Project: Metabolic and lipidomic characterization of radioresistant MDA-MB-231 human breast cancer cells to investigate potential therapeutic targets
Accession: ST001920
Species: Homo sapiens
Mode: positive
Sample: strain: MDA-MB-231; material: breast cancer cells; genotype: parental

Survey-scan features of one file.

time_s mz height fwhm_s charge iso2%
55 1035.9 2.9e4 1 - -
55 799.9 2.6e4 5 - -
55 684.1 2.4e4 4 - -
55 1168.3 2.3e4 3 1 -
55 798.6 2.1e4 5 - -
55 823.4 2.0e4 4 - -
55 705.4 1.8e4 6 - -
55 704.9 1.8e4 1 - -
55 735.7 1.7e4 3 - -
55 767.4 1.6e4 1 - -
55 564.3 2.8e4 6 - -
55 576.5 2.8e4 9 - -
55 610.6 2.8e4 4 - -
55 834.2 2.0e4 14 - -
55 532.2 3.0e4 3 - -
55 815.0 2.5e4 14 - -
55 706.5 2.5e4 5 - -
55 810.6 2.5e4 8 - -
55 590.7 2.2e4 8 - -
55 828.0 2.0e4 5 - -
55 986.4 1.9e4 4 1 -
55 561.2 1.8e4 5 - -
55 896.8 2.4e4 3 - -
55 678.2 1.9e4 2 - -
55 707.6 1.9e4 10 - -
55 1040.2 1.8e4 15 - -
55 537.1 1.8e4 4 - -
55 833.1 2.4e4 2 - -
55 612.1 2.3e4 10 - -
55 577.0 2.2e4 3 - -
55 579.7 2.2e4 4 1 -
55 1041.5 2.1e4 3 - -
55 835.0 2.0e4 5 - -
55 776.4 1.9e4 10 - -
55 719.0 1.7e4 1 - -
55 1084.6 1.7e4 1 - -
55 1027.5 1.7e4 1 - -
56 822.7 2.4e4 3 - -
56 686.2 2.0e4 12 - -
56 773.2 1.8e4 4 - -
56 1015.3 2.3e4 5 - -
56 834.5 2.3e4 13 - -
56 816.2 2.2e4 5 - -
56 918.1 2.2e4 2 - -
56 810.3 2.1e4 4 - -
56 1007.7 2.0e4 4 - -
56 582.9 1.7e4 1 - -
56 675.9 1.6e4 10 - -
56 768.4 2.3e4 2 - -
56 609.9 2.3e4 8 - -
56 607.0 2.0e4 7 - -
56 806.3 1.9e4 11 - -
56 591.4 1.6e4 2 - -
56 821.1 2.3e4 9 - -
56 576.3 2.0e4 4 - -
56 615.0 2.0e4 5 - -
56 774.5 1.8e4 2 - -
56 671.3 1.7e4 9 - -
56 945.1 1.7e4 2 - -
56 747.5 2.7e4 2 - -
56 762.9 2.1e4 2 - -
56 763.2 1.7e4 1 - -
56 799.0 1.6e4 1 - -
56 944.2 1.6e4 7 - -
56 1035.1 2.1e4 5 - -
56 895.0 2.0e4 6 - -
56 671.8 2.0e4 1 - -
56 813.5 1.7e4 5 - -
56 600.8 1.7e4 3 - -
56 843.1 1.7e4 1 - -
56 766.3 1.6e4 3 - -
56 1058.8 2.2e4 4 - -
56 627.1 1.9e4 11 1 -
56 704.2 1.8e4 3 - -
56 1071.7 1.7e4 7 - -
56 1043.5 1.7e4 1 - -
57 746.8 2.4e4 1 - -
57 1169.5 2.3e4 3 1 -
57 537.0 2.1e4 14 - -
57 703.5 2.0e4 4 - -
57 591.2 1.9e4 8 - -
57 480.6 1.8e4 3 - -
57 671.1 1.8e4 2 - -
57 1041.5 1.8e4 17 1 -
57 681.3 1.7e4 1 - -
57 762.5 3.2e4 7 - -
57 1009.0 3.0e4 3 - -
57 894.7 2.2e4 6 - -
57 1035.4 2.1e4 5 - -
57 757.7 1.8e4 2 - -
57 825.4 1.8e4 5 - -
57 792.4 2.4e4 5 - -
57 1014.4 2.2e4 5 - -
57 773.4 2.1e4 5 - -
57 730.5 2.0e4 4 - -
57 825.7 1.8e4 2 - -
57 766.7 1.6e4 1 - -
57 734.6 3.4e4 5 1 -
57 598.8 1.7e4 4 - -
57 791.7 1.7e4 1 - -
